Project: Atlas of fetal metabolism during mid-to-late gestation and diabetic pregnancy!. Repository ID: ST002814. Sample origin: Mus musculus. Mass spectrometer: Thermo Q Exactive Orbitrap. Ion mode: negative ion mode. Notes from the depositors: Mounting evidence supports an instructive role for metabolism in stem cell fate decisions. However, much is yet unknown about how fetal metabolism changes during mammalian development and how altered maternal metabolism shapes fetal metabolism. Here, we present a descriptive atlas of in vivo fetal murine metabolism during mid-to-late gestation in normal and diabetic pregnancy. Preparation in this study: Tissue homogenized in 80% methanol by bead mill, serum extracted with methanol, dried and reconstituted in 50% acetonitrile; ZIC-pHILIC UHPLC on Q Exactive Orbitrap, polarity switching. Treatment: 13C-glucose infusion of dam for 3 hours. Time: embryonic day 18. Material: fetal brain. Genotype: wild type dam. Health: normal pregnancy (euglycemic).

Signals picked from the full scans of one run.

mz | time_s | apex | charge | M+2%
166.9557 | 1365 | 6.6e4 | - | -
206.9482 | 1365 | 5.8e4 | - | -
294.9020 | 1365 | 3.4e4 | - | -
184.9508 | 1365 | 2.1e4 | - | -
107.0346 | 1365 | 1.3e4 | - | -
150.0655 | 1365 | 1.2e4 | - | -
194.9042 | 1368 | 1.5e5 | - | -
376.8586 | 1368 | 2.5e4 | - | -
311.2939 | 1368 | 2.0e4 | - | -
334.8937 | 1368 | 1.4e4 | - | -
114.9324 | 1368 | 1.4e4 | - | -
99.0059 | 1368 | 9.7e3 | - | -
325.1826 | 1371 | 2.1e5 | 1 | -
297.1515 | 1371 | 8.5e4 | 1 | -
339.1980 | 1371 | 7.0e4 | 1 | -
314.8845 | 1371 | 6.8e4 | - | -
354.8768 | 1371 | 4.1e4 | - | -
182.9373 | 1371 | 3.9e4 | - | -
292.1906 | 1371 | 3.8e4 | - | -
195.9042 | 1371 | 2.8e4 | - | -
264.1593 | 1371 | 2.0e4 | - | -
336.8664 | 1371 | 1.8e4 | - | -
272.8819 | 1371 | 1.8e4 | - | -
414.8428 | 1371 | 1.7e4 | - | -
96.9831 | 1371 | 1.4e4 | - | -
447.9935 | 1371 | 1.4e4 | - | -
253.1431 | 1371 | 1.2e4 | - | -
116.9381 | 1371 | 1.2e4 | - | -
286.0117 | 1371 | 1.1e4 | - | -
315.8835 | 1371 | 1.0e4 | - | -
272.9209 | 1371 | 9.5e3 | - | -
328.9233 | 1375 | 1.4e5 | 1 | 10
490.8714 | 1375 | 1.2e5 | - | -
492.8686 | 1375 | 1.0e5 | - | -
406.9002 | 1375 | 7.9e4 | 1 | 11
488.8746 | 1375 | 6.2e4 | - | -
235.1200 | 1375 | 6.2e4 | - | -
312.0096 | 1375 | 6.1e4 | - | -
494.8656 | 1375 | 3.7e4 | - | -
318.9030 | 1375 | 3.6e4 | - | -
265.1466 | 1375 | 3.4e4 | - | -
117.9269 | 1375 | 3.0e4 | - | -
174.9530 | 1375 | 2.8e4 | - | -
221.1531 | 1375 | 2.7e4 | - | -
332.8946 | 1375 | 2.6e4 | - | -
316.9057 | 1375 | 2.4e4 | - | -
134.9713 | 1375 | 2.3e4 | - | -
361.2582 | 1375 | 2.3e4 | - | -
392.8612 | 1375 | 2.1e4 | - | -
207.0105 | 1375 | 2.0e4 | - | -
276.1954 | 1375 | 1.9e4 | - | -
236.1642 | 1375 | 1.7e4 | - | -
248.1643 | 1375 | 1.4e4 | - | -
428.8714 | 1375 | 1.4e4 | - | -
430.8693 | 1375 | 1.4e4 | - | -
547.9527 | 1375 | 1.4e4 | - | -
207.1376 | 1375 | 1.3e4 | - | -
234.1485 | 1375 | 1.2e4 | - | -
525.9707 | 1375 | 1.2e4 | - | -
172.9911 | 1375 | 1.2e4 | - | -
288.2530 | 1375 | 1.0e4 | - | -
171.9986 | 1375 | 9.6e3 | - | -
164.0336 | 1375 | 8.8e3 | - | -
207.0487 | 1375 | 8.7e3 | - | -
235.1801 | 1378 | 9.9e4 | 1 | -
189.1300 | 1378 | 6.6e4 | - | -
154.9455 | 1378 | 5.2e4 | - | -
173.9559 | 1378 | 4.5e4 | - | -
226.1797 | 1378 | 4.0e4 | - | -
247.1803 | 1378 | 3.0e4 | - | -
183.0304 | 1378 | 2.7e4 | - | -
377.9810 | 1378 | 2.6e4 | - | -
278.1860 | 1378 | 1.7e4 | - | -
194.9384 | 1378 | 1.5e4 | - | -
166.0457 | 1378 | 1.5e4 | - | -
195.1012 | 1378 | 1.5e4 | - | -
308.0559 | 1378 | 1.4e4 | - | -
251.0386 | 1378 | 1.1e4 | - | -
444.1962 | 1378 | 1.1e4 | - | -
355.9991 | 1378 | 1.0e4 | - | -
205.1582 | 1381 | 4.4e4 | - | -
232.9232 | 1381 | 4.0e4 | - | -
133.0640 | 1381 | 2.9e4 | - | -
160.0750 | 1381 | 2.3e4 | - | -
105.9342 | 1381 | 2.3e4 | - | -
208.9331 | 1381 | 1.7e4 | - | -
336.3255 | 1381 | 1.6e4 | - | -
329.2864 | 1381 | 1.6e4 | - | -
176.8418 | 1381 | 1.2e4 | - | -
360.8862 | 1381 | 9.5e3 | - | -
114.9345 | 1385 | 5.9e4 | - | -
248.9718 | 1385 | 3.8e4 | - | -
235.9520 | 1385 | 3.5e4 | - | -
233.1896 | 1385 | 3.4e4 | - | -
123.9004 | 1385 | 2.8e4 | - | -
116.9327 | 1385 | 2.8e4 | - | -
167.1173 | 1385 | 2.5e4 | - | -
158.9099 | 1385 | 2.0e4 | - | -
160.9098 | 1385 | 1.9e4 | - | -
184.9513 | 1385 | 1.9e4 | - | -
175.0231 | 1385 | 1.7e4 | - | -
107.9324 | 1385 | 1.2e4 | - | -
219.1377 | 1385 | 8.7e3 | - | -
163.1110 | 1388 | 2.4e4 | - | -
184.8922 | 1388 | 1.4e4 | - | -
118.0073 | 1388 | 1.2e4 | - | -
94.9542 | 1388 | 9.5e3 | - | -
192.0213 | 1388 | 8.7e3 | - | -
143.9138 | 1391 | 2.3e4 | - | -
120.0437 | 1391 | 2.3e4 | - | -
165.9957 | 1391 | 1.2e4 | - | -
290.9008 | 1391 | 9.8e3 | - | -
220.8856 | 1395 | 9.7e3 | - | -
167.0520 | 1399 | 1.9e4 | - | -
200.9102 | 1399 | 1.6e4 | - | -
126.9033 | 1399 | 1.2e4 | - | -
94.9820 | 1402 | 1.0e4 | - | -
411.0876 | 1406 | 2.8e4 | - | -
184.9865 | 1406 | 2.2e4 | - | -
166.0599 | 1406 | 1.7e4 | - | -
184.9364 | 1409 | 7.1e4 | - | -
182.9904 | 1409 | 5.9e4 | - | -
182.9758 | 1409 | 1.7e4 | - | -
94.9758 | 1409 | 1.0e4 | - | -
396.0236 | 1416 | 4.7e4 | - | -
186.9318 | 1416 | 2.9e4 | - | -
112.0023 | 1416 | 1.1e4 | - | -
88.0468 | 1416 | 9.7e3 | - | -
182.9542 | 1420 | 7.2e4 | - | -
336.8968 | 1420 | 3.0e4 | - | -
335.9003 | 1420 | 9.6e3 | - | -
282.2789 | 1420 | 9.5e3 | - | -
182.9956 | 1423 | 2.8e4 | - | -
182.9449 | 1423 | 2.6e4 | - | -
398.0189 | 1423 | 1.9e4 | - | -
106.9420 | 1423 | 1.4e4 | - | -
153.0903 | 1423 | 8.9e3 | - | -
182.9342 | 1427 | 6.8e4 | - | -
182.9790 | 1427 | 3.0e4 | - | -
166.0287 | 1427 | 1.9e4 | - | -
109.9402 | 1427 | 1.8e4 | - | -
182.9408 | 1427 | 1.7e4 | - | -
88.9863 | 1427 | 1.0e4 | - | -
374.0420 | 1431 | 2.0e4 | - | -
166.0451 | 1431 | 1.8e4 | - | -
77.0128 | 1431 | 1.4e4 | - | -
186.5164 | 1431 | 1.3e4 | - | -
277.9299 | 1431 | 1.2e4 | - | -
376.0373 | 1434 | 1.1e4 | - | -
124.0056 | 1438 | 3.2e4 | - | -
184.8918 | 1438 | 1.6e4 | - | -
337.8964 | 1438 | 1.0e4 | - | -
137.0257 | 1438 | 1.0e4 | - | -
240.9029 | 1438 | 9.2e3 | - | -
182.8957 | 1442 | 5.2e4 | - | -
136.9467 | 1442 | 3.6e4 | - | -
141.9359 | 1442 | 1.5e4 | - | -
94.9685 | 1442 | 1.1e4 | - | -
440.8700 | 1442 | 8.9e3 | - | -
172.1406 | 1445 | 1.2e4 | - | -
139.9363 | 1449 | 5.5e4 | - | -
259.9194 | 1449 | 1.5e4 | - | -
302.9265 | 1449 | 1.3e4 | - | -
144.9656 | 1449 | 1.1e4 | - | -
259.1050 | 1452 | 1.0e4 | - | -
278.2475 | 1452 | 9.6e3 | - | -
279.2315 | 1452 | 9.3e3 | - | -
182.9867 | 1460 | 7.3e4 | - | -
182.9363 | 1460 | 6.4e4 | - | -
182.8988 | 1460 | 2.5e4 | - | -
309.1695 | 1460 | 9.9e3 | - | -
167.0520 | 1463 | 1.8e4 | - | -
166.0303 | 1463 | 1.7e4 | - | -
136.9405 | 1463 | 1.2e4 | - | -
94.9692 | 1463 | 1.1e4 | - | -
94.9913 | 1467 | 4.6e4 | - | -
242.9599 | 1467 | 1.9e4 | - | -
166.0774 | 1467 | 1.6e4 | - | -
358.8786 | 1467 | 1.0e4 | - | -
184.9250 | 1467 | 1.0e4 | - | -
167.1060 | 1467 | 9.2e3 | - | -
182.9294 | 1471 | 3.7e4 | - | -
163.9858 | 1471 | 1.3e4 | - | -
241.9635 | 1471 | 9.8e3 | - | -
275.0909 | 1471 | 8.7e3 | - | -
184.9510 | 1474 | 2.5e4 | - | -
182.9399 | 1474 | 1.9e4 | - | -
379.9069 | 1474 | 9.0e3 | - | -
184.9679 | 1478 | 1.6e4 | - | -
294.1776 | 1478 | 1.1e4 | - | -
258.9196 | 1481 | 6.2e4 | - | -
257.9233 | 1481 | 1.9e4 | - | -
155.0332 | 1481 | 9.1e3 | - | -
225.0753 | 1485 | 8.9e3 | - | -
79.9553 | 1488 | 3.2e4 | - | -
167.0519 | 1488 | 2.2e4 | - | -
182.9971 | 1492 | 3.1e4 | - | -
99.0069 | 1496 | 1.0e4 | - | -
182.9444 | 1499 | 2.2e4 | - | -
166.0452 | 1499 | 2.0e4 | - | -
264.9420 | 1499 | 1.0e4 | - | -
213.1118 | 1499 | 9.4e3 | - | -
227.1637 | 1499 | 9.2e3 | - | -
182.9543 | 1503 | 7.8e4 | - | -
380.9036 | 1503 | 1.3e4 | - | -
236.9088 | 1503 | 1.1e4 | - | -
196.0961 | 1503 | 1.0e4 | - | -
166.0594 | 1506 | 2.0e4 | - | -
257.2382 | 1510 | 8.9e3 | - | -
172.0599 | 1513 | 1.0e4 | - | -
248.0787 | 1517 | 6.2e4 | - | -
288.1202 | 1517 | 1.2e4 | - | -
221.1533 | 1517 | 1.1e4 | - | -
309.1696 | 1517 | 9.9e3 | - | -
156.0107 | 1517 | 9.4e3 | - | -
183.0279 | 1520 | 6.0e4 | - | -
184.9861 | 1520 | 2.2e4 | - | -
185.0263 | 1520 | 2.2e4 | - | -
166.0753 | 1520 | 2.1e4 | - | -
166.1092 | 1520 | 2.0e4 | - | -
241.9635 | 1520 | 8.9e3 | - | -
186.0753 | 1520 | 8.9e3 | - | -
94.9913 | 1524 | 3.0e4 | - | -
166.0468 | 1524 | 1.9e4 | - | -
167.0521 | 1528 | 2.0e4 | - | -
184.9937 | 1528 | 9.9e3 | - | -
182.9348 | 1531 | 7.0e4 | - | -
166.0295 | 1531 | 2.3e4 | - | -
166.0787 | 1535 | 1.4e4 | - | -
194.0805 | 1535 | 9.6e3 | - | -
167.0520 | 1545 | 2.0e4 | - | -
312.1437 | 1545 | 9.0e3 | - | -
182.9548 | 1549 | 7.6e4 | - | -
182.9787 | 1549 | 2.5e4 | - | -
106.0393 | 1556 | 5.7e4 | - | -
94.9913 | 1556 | 2.7e4 | - | -
182.9450 | 1563 | 2.8e4 | - | -
167.0520 | 1563 | 2.1e4 | - | -
166.0644 | 1563 | 1.7e4 | - | -
166.0383 | 1566 | 1.1e4 | - | -
182.9421 | 1570 | 1.5e4 | - | -
166.0642 | 1577 | 1.7e4 | - | -
139.0747 | 1577 | 9.8e3 | - | -
408.1674 | 1591 | 8.8e3 | - | -
167.0521 | 1595 | 2.2e4 | - | -
166.0284 | 1595 | 2.0e4 | - | -
166.0813 | 1598 | 8.9e3 | - | -
166.0600 | 1602 | 2.2e4 | - | -
182.9338 | 1606 | 5.0e4 | - | -
448.2099 | 1623 | 9.4e3 | - | -
183.0299 | 1630 | 3.5e4 | - | -
166.1108 | 1630 | 1.2e4 | - | -
182.9808 | 1633 | 2.5e4 | - | -
182.9409 | 1647 | 1.8e4 | - | -
